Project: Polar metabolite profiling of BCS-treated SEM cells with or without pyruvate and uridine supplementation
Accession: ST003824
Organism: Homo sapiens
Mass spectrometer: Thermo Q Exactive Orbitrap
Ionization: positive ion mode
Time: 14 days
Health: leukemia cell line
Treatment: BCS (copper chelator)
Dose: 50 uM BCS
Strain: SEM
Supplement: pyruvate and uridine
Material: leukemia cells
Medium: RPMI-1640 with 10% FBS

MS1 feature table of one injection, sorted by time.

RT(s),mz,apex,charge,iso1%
1116,212.212,4.3e4,-,-
1116,604.688,4.0e4,-,-
1118,314.786,3.6e5,-,-
1118,232.841,2.1e5,-,-
1118,250.050,1.7e5,-,-
1118,276.830,1.6e5,-,-
1118,376.785,1.0e5,-,-
1118,356.776,8.1e4,-,-
1118,560.722,7.4e4,-,-
1118,278.828,5.2e4,-,-
1118,536.681,4.9e4,-,-
1118,438.721,4.6e4,-,-
1118,378.784,3.9e4,-,-
1119,316.783,1.3e5,-,-
1119,370.751,1.2e5,-,-
1119,414.741,8.3e4,-,-
1119,460.768,7.2e4,-,-
1119,498.724,7.0e4,-,-
1119,520.707,6.3e4,-,-
1119,558.659,6.2e4,-,-
1119,598.679,5.9e4,-,-
1119,372.750,5.4e4,-,-
1119,476.742,5.4e4,-,-
1119,492.690,4.8e4,-,-
1119,644.703,4.8e4,-,-
1119,576.697,4.1e4,-,-
1119,638.695,3.9e4,-,-
1119,187.096,3.8e4,-,-
1119,698.630,3.7e4,-,-
1121,436.723,1.0e5,-,-
1121,622.720,5.1e4,-,-
1121,660.678,5.1e4,-,-
1121,782.612,4.4e4,-,-
1121,744.659,3.9e4,-,-
1122,434.332,6.4e4,-,-
1122,760.628,4.1e4,-,-
1122,620.658,3.7e4,-,-
1124,476.716,6.8e4,-,-
1127,682.655,4.6e4,-,-
1129,236.112,3.9e4,-,-
